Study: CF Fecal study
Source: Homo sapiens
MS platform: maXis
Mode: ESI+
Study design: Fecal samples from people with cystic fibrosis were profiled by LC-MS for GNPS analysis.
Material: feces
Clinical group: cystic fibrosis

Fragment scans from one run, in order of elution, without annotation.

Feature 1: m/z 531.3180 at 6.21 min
{"Mz": [103.0417, 113.0609, 131.0864, 136.0143, 153.0405, 154.0418, 195.1111, 217.1176, 240.1379, 294.2449, 368.2608, 369.2623, 369.3054, 528.3389, 529.3661, 531.3178], "ab": [44, 82, 43, 129, 623, 67, 66, 43, 72, 56, 231, 79, 72, 60, 88, 1000]}

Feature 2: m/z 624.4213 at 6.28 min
{"Mz": [130.0486, 147.0789, 199.1121, 201.1275, 229.1179, 229.1552, 243.9386, 245.9345, 248.9816, 269.9381, 289.9461, 290.9297, 303.1663, 331.9521, 346.1624, 348.1747, 348.2858, 351.9608, 373.9719, 393.9750, 413.9768, 415.9717, 455.9895, 476.9925, 477.9903, 540.0003, 558.0182, 622.0295, 624.4236], "ab": [96, 147, 56, 104, 57, 83, 92, 71, 95, 63, 48, 57, 179, 90, 59, 224, 67, 89, 69, 53, 69, 79, 53, 57, 145, 239, 50, 1000, 66]}

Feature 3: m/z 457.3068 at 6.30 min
{"Mz": [121.0418, 121.0643, 121.1074, 123.0584, 139.0499, 140.0545, 176.9940, 455.0602, 457.3043], "ab": [72, 74, 69, 91, 356, 49, 70, 48, 1000]}

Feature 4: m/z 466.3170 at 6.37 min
{"Mz": [98.0593, 126.0560, 128.1064, 130.0508, 144.0653, 148.1178, 172.0591, 174.1096, 187.1438, 189.0846, 190.0717, 191.0750, 192.0775, 277.2637, 301.2475, 447.3603, 463.3515, 464.3556, 466.3133], "ab": [104, 254, 82, 72, 165, 46, 105, 46, 63, 85, 1000, 114, 43, 42, 82, 54, 50, 44, 169]}

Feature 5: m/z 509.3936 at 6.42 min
{"Mz": [114.0978, 123.1196, 125.1110, 126.0895, 128.1086, 130.0886, 140.0678, 147.1154, 162.0974, 171.1097, 189.1230, 189.1530, 191.1049, 231.1352, 233.1145, 248.2336, 266.2874, 304.3012, 305.3007, 350.3058, 350.3747, 351.3071, 409.3409, 506.3400, 506.3936, 507.3135, 509.3953], "ab": [51, 83, 47, 114, 47, 79, 79, 49, 49, 73, 171, 74, 91, 309, 107, 59, 45, 267, 74, 1000, 46, 385, 103, 47, 46, 54, 435]}

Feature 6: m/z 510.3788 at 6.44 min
{"Mz": [109.0993, 114.0887, 124.1096, 126.0928, 128.0686, 130.0838, 134.1093, 139.0513, 159.0937, 162.0816, 170.1247, 171.1134, 189.1228, 191.1027, 215.1415, 231.1331, 233.1136, 248.2322, 303.2714, 304.2992, 305.2985, 350.3063, 351.3080, 352.3110, 507.3502, 510.3771], "ab": [45, 75, 66, 62, 41, 67, 69, 50, 77, 44, 40, 69, 51, 125, 49, 187, 125, 60, 63, 309, 74, 1000, 337, 61, 107, 373]}

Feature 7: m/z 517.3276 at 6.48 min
{"Mz": [95.0611, 103.0378, 104.1058, 116.0713, 119.0869, 121.0404, 121.1006, 136.0628, 139.0497, 140.0513, 162.0799, 184.0735, 202.0907, 220.1212, 415.3007, 430.3382, 501.3076, 502.3277, 514.3351, 515.3643, 517.3276], "ab": [16, 51, 44, 32, 14, 127, 16, 36, 682, 51, 15, 213, 17, 14, 19, 19, 22, 34, 15, 32, 1000]}

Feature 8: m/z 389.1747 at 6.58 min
{"Mz": [131.0878, 145.0075, 146.9860, 149.0031, 159.9897, 163.0157, 175.0094, 185.0465, 187.0244, 187.0521, 189.0386, 195.0267, 197.0385, 201.0688, 211.0486, 225.0644, 229.0982, 231.0623, 255.1121, 257.1207, 269.0957, 269.1217, 271.1122, 289.1011, 293.1340, 295.1270, 309.1252, 310.1314, 311.1417, 312.1483, 313.1407, 329.1496, 331.1480, 371.1644, 372.1617, 389.1752], "ab": [37, 40, 57, 36, 46, 42, 38, 41, 39, 40, 84, 38, 52, 38, 38, 44, 40, 37, 41, 54, 43, 52, 50, 45, 77, 52, 137, 69, 387, 59, 168, 83, 49, 108, 37, 1000]}

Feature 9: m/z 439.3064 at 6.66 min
{"Mz": [98.0591, 99.0664, 102.0537, 116.0730, 118.0503, 120.0801, 144.0644, 160.0957, 162.0757, 163.0803, 190.0937, 203.1796, 303.2660, 430.3307, 437.1852, 437.3747], "ab": [78, 41, 47, 118, 36, 32, 59, 62, 1000, 69, 47, 27, 27, 34, 32, 47]}

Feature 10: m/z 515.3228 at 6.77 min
{"Mz": [137.0465, 138.0475, 155.0197, 381.1795, 382.1805, 515.3220], "ab": [1000, 134, 113, 49, 52, 653]}

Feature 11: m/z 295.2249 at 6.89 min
{"Mz": [167.1421, 219.2065, 237.2220, 255.2330, 256.2336, 295.2240], "ab": [39, 44, 183, 131, 75, 1000]}

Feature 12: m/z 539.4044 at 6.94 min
{"Mz": [114.0912, 115.0942, 116.0703, 128.1060, 131.0845, 144.0667, 148.0594, 160.0978, 162.0782, 166.0877, 187.0952, 217.1212, 219.1345, 220.1447, 221.0925, 259.1286, 259.2557, 261.1438, 262.1448, 263.1439, 288.1520, 303.2686, 406.3691, 436.2728, 537.3884, 539.4033], "ab": [793, 50, 145, 385, 47, 136, 130, 118, 77, 78, 47, 87, 448, 78, 69, 121, 50, 1000, 170, 75, 64, 135, 53, 71, 157, 982]}

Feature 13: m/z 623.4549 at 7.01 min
{"Mz": [133.1041, 157.1307, 185.1279, 190.9718, 199.1116, 199.1438, 215.1372, 217.1003, 254.9260, 289.9380, 302.1764, 304.1525, 304.1899, 304.3001, 314.3037, 344.1828, 348.2964, 349.9624, 352.9462, 364.3237, 373.9619, 374.2422, 393.9650, 395.9687, 413.9796, 415.9637, 455.9888, 457.9873, 463.3890, 464.3882, 476.0020, 477.9907, 478.9943, 540.0013, 558.0180, 623.4597], "ab": [182, 171, 306, 264, 417, 282, 309, 177, 293, 259, 451, 203, 807, 747, 684, 227, 322, 290, 171, 193, 182, 179, 219, 179, 259, 227, 449, 198, 1000, 538, 256, 266, 338, 338, 203, 657]}

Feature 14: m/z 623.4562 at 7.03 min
{"Mz": [145.0969, 185.1344, 186.9645, 199.1453, 215.1377, 232.9214, 266.2804, 269.9368, 290.9260, 292.9283, 302.2157, 304.1830, 304.3026, 305.3011, 314.3076, 331.0049, 331.9524, 332.2144, 346.1943, 348.2946, 349.9619, 351.9583, 352.9378, 374.2351, 393.9686, 413.9688, 455.9880, 463.3835, 464.3926, 475.9889, 476.3892, 477.9870, 519.9991, 540.0055, 558.0183, 620.4567], "ab": [329, 322, 229, 386, 236, 216, 226, 349, 239, 229, 236, 548, 1000, 309, 512, 239, 611, 372, 236, 309, 306, 458, 229, 296, 502, 482, 571, 727, 581, 588, 236, 525, 253, 658, 365, 412]}

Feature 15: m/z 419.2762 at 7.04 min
{"Mz": [359.2523, 364.3266, 417.2578, 419.2761], "ab": [42, 44, 188, 1000]}

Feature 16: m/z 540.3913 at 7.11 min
{"Mz": [102.0538, 116.0718, 136.0617, 148.0608, 149.0585, 150.0788, 160.0609, 166.0860, 190.0689, 202.1074, 219.1328, 220.1185, 221.1217, 242.2838, 243.2828, 261.1426, 276.1413, 289.1389, 301.2487, 303.2723, 335.1807, 440.3465, 500.2480, 522.3783, 537.3999, 538.3883, 540.3903], "ab": [29, 47, 63, 79, 31, 59, 57, 22, 34, 51, 67, 293, 52, 111, 21, 97, 34, 32, 21, 20, 33, 32, 25, 31, 22, 26, 1000]}

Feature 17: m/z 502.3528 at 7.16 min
{"Mz": [102.0525, 107.0479, 119.0490, 121.0642, 123.0435, 124.0477, 132.0579, 133.0639, 135.0695, 136.0754, 147.0445, 148.0460, 150.0902, 160.0752, 161.0779, 165.0547, 166.0560, 178.0867, 179.0894, 180.0955, 182.0843, 196.0998, 206.0820, 224.0929, 225.0956, 226.0996, 247.1285, 303.2667, 304.2715, 364.7221, 365.2314, 456.3492, 499.3657, 500.3285, 500.3806, 502.3523], "ab": [28, 27, 96, 101, 142, 28, 21, 45, 23, 152, 259, 23, 67, 250, 70, 440, 59, 476, 43, 17, 22, 36, 30, 1000, 190, 52, 21, 19, 23, 20, 16, 27, 22, 20, 33, 571]}

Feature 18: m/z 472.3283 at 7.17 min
{"Mz": [116.0649, 121.0630, 136.0299, 152.0560, 153.0374, 153.0560, 161.1312, 192.0711, 472.3297], "ab": [94, 48, 47, 1000, 71, 73, 102, 99, 566]}

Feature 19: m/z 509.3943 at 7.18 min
{"Mz": [114.0913, 115.0946, 128.1053, 132.0668, 132.1017, 143.1199, 145.1026, 152.0797, 153.0402, 185.1274, 189.1236, 190.1281, 213.1239, 224.0902, 229.1161, 231.1345, 232.1348, 233.1062, 242.2825, 251.1409, 259.1653, 277.2504, 285.2621, 303.2679, 304.2746, 327.2986, 339.2912, 340.2972, 392.3519, 407.2592, 489.3098, 507.3783, 509.3975], "ab": [486, 50, 76, 128, 52, 65, 52, 93, 216, 85, 924, 142, 59, 54, 54, 1000, 186, 64, 75, 75, 88, 61, 111, 223, 89, 49, 281, 68, 89, 76, 111, 111, 785]}

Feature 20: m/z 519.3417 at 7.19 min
{"Mz": [98.9843, 104.1061, 113.0618, 124.9990, 128.1084, 139.0509, 166.0651, 174.1122, 184.0733, 185.0784, 199.0336, 203.1386, 231.1685, 245.1492, 246.1469, 258.1093, 263.2371, 301.2473, 339.2888, 486.4047, 504.3462, 516.3527, 517.3618, 519.3395], "ab": [15, 226, 13, 92, 64, 16, 32, 22, 1000, 18, 48, 21, 17, 200, 18, 14, 23, 17, 26, 16, 79, 19, 18, 29]}

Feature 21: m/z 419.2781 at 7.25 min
{"Mz": [107.0839, 108.0442, 120.0797, 121.1040, 122.0597, 133.1031, 134.0614, 136.0748, 138.0902, 147.1152, 150.0903, 151.1471, 161.1299, 164.1052, 166.0876, 173.1304, 178.1269, 180.1371, 195.1173, 317.2465, 318.2462, 328.2656, 340.3020, 341.2567, 343.3187, 359.2514, 369.3239, 370.3087, 371.3138, 372.3153, 387.3367, 388.3392, 389.3432, 402.2981, 417.1975, 419.2774], "ab": [7, 11, 12, 8, 16, 7, 6, 10, 8, 6, 17, 6, 9, 23, 5, 6, 5, 7, 6, 11, 6, 10, 7, 6, 7, 7, 9, 102, 29, 9, 378, 84, 12, 10, 5, 1000]}

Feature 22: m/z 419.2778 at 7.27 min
{"Mz": [91.0532, 105.0696, 107.0865, 108.0440, 110.0600, 119.0901, 120.0837, 122.0586, 124.0701, 138.0925, 147.1168, 150.0896, 152.1050, 159.1175, 168.0326, 187.1087, 204.1351, 206.1544, 230.1839, 232.1713, 257.2278, 317.2478, 328.2623, 341.2401, 352.2963, 359.2532, 369.3243, 370.3112, 371.3127, 372.3113, 387.3382, 388.3398, 389.3417, 416.3482, 417.3517, 419.2777], "ab": [5, 6, 7, 19, 5, 6, 10, 10, 5, 11, 6, 16, 13, 11, 25, 9, 9, 5, 7, 7, 5, 11, 18, 7, 7, 11, 6, 81, 41, 8, 330, 69, 13, 8, 7, 1000]}

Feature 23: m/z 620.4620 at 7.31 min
{"Mz": [114.0904, 128.1064, 147.0785, 171.1145, 183.1101, 185.1257, 188.1083, 199.1479, 201.1257, 232.1309, 288.9305, 289.9422, 300.1909, 301.1911, 301.2585, 304.1851, 324.1534, 329.9564, 331.9567, 344.2139, 345.1824, 345.2191, 346.1944, 351.9592, 364.3293, 371.1586, 373.9651, 391.9758, 393.9737, 415.9753, 455.9870, 475.9860, 477.9859, 539.9980, 558.0087, 620.4654], "ab": [346, 650, 217, 330, 343, 447, 227, 586, 505, 372, 294, 240, 495, 327, 281, 291, 217, 233, 246, 1000, 366, 262, 324, 246, 281, 359, 269, 346, 631, 256, 456, 443, 1000, 689, 456, 829]}

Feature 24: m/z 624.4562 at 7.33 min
{"Mz": [102.0526, 114.0928, 118.0876, 128.1035, 159.1128, 171.1126, 187.1071, 199.1082, 201.1236, 203.0856, 211.1126, 229.1171, 229.1480, 274.9273, 302.2008, 303.2673, 304.1527, 304.1895, 306.1478, 331.9464, 344.2145, 346.1955, 348.1578, 350.3095, 371.9691, 381.3222, 393.9715, 413.9736, 475.9947, 540.0027, 559.0321, 606.4433, 621.4606, 622.0300, 622.4128, 624.4565], "ab": [257, 48, 47, 108, 125, 130, 181, 59, 381, 66, 56, 146, 69, 65, 51, 50, 57, 206, 106, 103, 50, 234, 52, 51, 60, 61, 69, 76, 103, 143, 62, 51, 66, 1000, 62, 307]}

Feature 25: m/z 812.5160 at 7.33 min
{"Mz": [187.1425, 201.1242, 205.0970, 217.0815, 229.1178, 288.1447, 303.2704, 306.1457, 355.2634, 380.3167, 387.3352, 415.2459, 416.2487, 417.2607, 419.2764, 420.2811, 421.2904, 492.2437, 495.2346, 812.5130], "ab": [36, 89, 44, 78, 87, 39, 69, 71, 36, 131, 88, 410, 151, 53, 1000, 86, 50, 134, 37, 136]}

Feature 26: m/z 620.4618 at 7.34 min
{"Mz": [114.0905, 129.1116, 140.0725, 157.1329, 159.1138, 178.0841, 183.1142, 185.1289, 187.1077, 199.1062, 201.1216, 227.1399, 229.1176, 229.1555, 300.1890, 302.2029, 303.2705, 304.1841, 309.9513, 342.1969, 344.2188, 346.1955, 351.9521, 391.9750, 393.9675, 413.9789, 415.9875, 475.9940, 476.3130, 476.9953, 477.9870, 540.0075, 541.0162, 558.0267, 618.4011, 620.4647], "ab": [398, 242, 221, 325, 339, 367, 478, 547, 644, 308, 806, 626, 516, 401, 612, 516, 495, 616, 294, 471, 1000, 349, 246, 239, 509, 325, 325, 318, 395, 270, 516, 550, 308, 284, 270, 997]}

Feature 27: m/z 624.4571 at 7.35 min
{"Mz": [102.0552, 114.0897, 156.0798, 159.1148, 183.1116, 185.1292, 187.1071, 199.1485, 201.0941, 201.1225, 229.1182, 229.1483, 269.9346, 277.2496, 301.1477, 303.2663, 304.1854, 305.1926, 306.1529, 331.9553, 346.2019, 347.1996, 351.9623, 380.3142, 393.9694, 413.9832, 475.9969, 507.3799, 540.0066, 541.0103, 558.0147, 621.4639, 622.0291, 622.3763, 622.4318, 624.4575], "ab": [58, 60, 47, 108, 94, 113, 109, 72, 59, 152, 105, 119, 58, 57, 47, 115, 251, 92, 59, 62, 144, 68, 57, 60, 62, 57, 113, 50, 142, 85, 168, 138, 1000, 50, 123, 145]}

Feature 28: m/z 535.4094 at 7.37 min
{"Mz": [93.0680, 112.0790, 114.0910, 115.0952, 140.0686, 145.1018, 160.0970, 161.0974, 180.1005, 183.1717, 195.0073, 211.9844, 213.1584, 215.1362, 217.1536, 219.1347, 220.8061, 221.1368, 233.1001, 257.1499, 259.1654, 260.1678, 261.1410, 301.2464, 303.2709, 339.2912, 495.3407, 496.3473, 532.3718, 533.2811, 535.4077], "ab": [59, 52, 389, 68, 37, 49, 256, 67, 37, 63, 51, 37, 135, 38, 89, 111, 31, 38, 31, 148, 1000, 179, 133, 95, 83, 44, 78, 32, 60, 411, 471]}

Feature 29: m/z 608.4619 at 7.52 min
{"Mz": [114.0923, 118.0887, 129.1016, 132.1031, 143.1186, 157.0965, 158.1024, 167.1162, 171.1124, 172.1174, 185.1274, 186.1313, 199.1090, 200.1194, 201.1328, 213.1241, 215.1421, 231.1739, 270.1857, 285.2549, 288.1924, 289.1933, 290.1971, 303.2710, 318.2057, 321.2407, 323.1632, 330.2008, 331.1483, 350.3092, 424.2440, 477.3609, 590.4543, 591.4635, 606.4406, 608.4592], "ab": [35, 93, 104, 101, 129, 375, 61, 50, 489, 117, 254, 64, 81, 36, 43, 106, 49, 95, 61, 53, 1000, 176, 75, 257, 64, 41, 35, 277, 39, 148, 35, 75, 35, 39, 51, 238]}

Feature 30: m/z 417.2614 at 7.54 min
{"Mz": [105.0680, 106.0786, 118.0899, 145.1025, 161.1322, 164.1067, 315.2276, 357.2368, 415.2426, 417.2614], "ab": [40, 12, 20, 15, 15, 24, 34, 18, 37, 1000]}

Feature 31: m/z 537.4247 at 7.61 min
{"Mz": [96.0796, 112.0747, 114.0911, 115.0964, 118.0824, 121.0993, 128.1066, 132.1005, 142.0835, 146.0611, 160.0971, 161.1037, 165.0897, 166.0838, 213.1577, 215.1366, 216.1410, 217.1550, 217.2033, 218.1578, 247.2077, 257.1500, 258.1503, 259.1650, 260.1673, 261.1465, 285.2561, 287.1957, 303.2658, 304.2727, 356.3186, 392.3499, 535.3657, 535.4060, 535.4716, 537.4254], "ab": [47, 90, 634, 52, 93, 43, 118, 36, 60, 41, 164, 42, 39, 59, 53, 241, 46, 833, 81, 130, 61, 327, 47, 810, 133, 39, 53, 102, 108, 84, 35, 74, 34, 148, 43, 1000]}

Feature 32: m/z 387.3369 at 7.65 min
{"Mz": [145.0033, 151.0870, 152.0963, 161.1323, 165.0999, 187.0565, 204.1425, 243.1171, 255.1167, 269.1304, 311.1448, 329.1541, 367.3333, 369.3305, 371.1638, 385.2584, 387.3394], "ab": [57, 51, 70, 62, 56, 49, 39, 79, 121, 138, 103, 136, 39, 44, 60, 49, 1000]}

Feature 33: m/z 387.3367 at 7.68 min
{"Mz": [121.0986, 135.1148, 152.0951, 176.1107, 254.2034, 269.1342, 271.1143, 311.1367, 329.1532, 367.3369, 368.3399, 385.2516, 385.3479, 387.3360], "ab": [60, 63, 85, 38, 49, 49, 47, 58, 53, 104, 49, 55, 103, 1000]}

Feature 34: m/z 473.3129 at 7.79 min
{"Mz": [107.0860, 110.0349, 133.0331, 136.0141, 137.0194, 146.0629, 153.0413, 154.0239, 154.0439, 154.0839, 159.1157, 165.0777, 192.0678, 196.0927, 285.2535, 286.2697, 303.2691, 304.2699, 343.2594, 455.2987, 470.3316, 471.3809, 473.3118], "ab": [18, 43, 19, 134, 27, 23, 1000, 69, 49, 80, 27, 19, 65, 45, 30, 17, 185, 30, 47, 40, 24, 29, 724]}

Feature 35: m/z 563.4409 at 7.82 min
{"Mz": [110.0985, 128.1076, 129.1097, 144.0834, 162.0833, 174.1119, 241.1918, 245.1862, 267.1305, 287.1961, 288.2024, 289.1362, 289.2038, 301.2559, 563.4435], "ab": [81, 555, 87, 75, 70, 256, 43, 245, 83, 1000, 287, 43, 54, 81, 426]}

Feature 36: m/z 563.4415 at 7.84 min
{"Mz": [100.1095, 120.0814, 128.1074, 129.1115, 131.0659, 132.1037, 155.0124, 162.0919, 170.1182, 174.1123, 175.1178, 241.1917, 242.1960, 245.1844, 246.1878, 267.1325, 269.1878, 279.2739, 287.1966, 288.2006, 289.1758, 301.2533, 302.2569, 405.3510, 563.4411], "ab": [24, 27, 693, 52, 26, 24, 42, 49, 30, 188, 40, 42, 41, 209, 68, 42, 24, 30, 1000, 195, 45, 85, 29, 42, 435]}

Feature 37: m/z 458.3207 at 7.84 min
{"Mz": [105.0704, 110.0367, 111.1151, 119.0336, 120.0803, 121.1009, 123.1151, 133.1001, 137.0459, 137.0960, 138.0484, 144.0802, 153.0415, 161.1349, 162.0920, 165.0911, 165.1287, 174.1103, 175.1490, 177.0871, 180.0990, 193.1508, 205.1236, 208.0961, 209.0992, 285.2523, 303.2705, 304.2665, 315.1839, 344.2708, 419.2796, 426.3566, 437.3438, 455.3517, 456.3517, 458.3206], "ab": [27, 22, 12, 39, 23, 41, 33, 17, 1000, 14, 91, 46, 19, 15, 67, 55, 15, 22, 13, 14, 18, 19, 16, 76, 25, 14, 60, 22, 14, 15, 14, 25, 21, 12, 22, 277]}

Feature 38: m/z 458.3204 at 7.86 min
{"Mz": [94.0391, 105.0696, 110.0334, 119.0878, 120.0813, 121.0679, 121.0993, 132.0981, 134.0969, 137.0462, 137.0957, 138.0480, 144.0801, 153.0421, 162.0910, 165.0922, 166.0900, 173.1330, 189.1656, 191.1760, 208.0965, 209.0981, 269.2298, 277.2497, 285.2623, 303.2675, 304.2729, 347.1924, 391.2461, 437.3383, 438.3485, 439.3409, 441.3221, 455.3578, 456.3754, 458.3191], "ab": [36, 37, 27, 40, 44, 27, 35, 41, 49, 1000, 26, 119, 101, 26, 139, 88, 64, 37, 30, 34, 332, 55, 35, 66, 25, 173, 59, 29, 37, 40, 41, 35, 26, 33, 56, 376]}

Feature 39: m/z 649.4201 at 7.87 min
{"Mz": [102.0539, 112.0769, 120.0814, 121.0669, 136.0786, 144.0770, 149.0575, 160.0759, 162.0906, 173.1296, 178.0867, 179.0889, 180.0928, 185.1635, 197.1273, 201.1229, 208.0974, 213.1572, 215.1389, 227.1743, 243.1293, 303.2701, 319.2241, 328.2240, 329.1487, 330.2390, 331.1557, 332.2162, 371.1615, 372.1603, 374.2270, 380.3114, 491.3031, 521.3950, 631.4026, 649.4233], "ab": [113, 93, 84, 97, 149, 89, 94, 220, 87, 288, 1000, 153, 67, 72, 102, 259, 183, 173, 890, 69, 164, 220, 125, 122, 469, 139, 71, 410, 402, 161, 177, 114, 69, 78, 70, 763]}

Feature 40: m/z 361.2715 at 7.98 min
{"Mz": [359.2541, 361.2717], "ab": [113, 1000]}
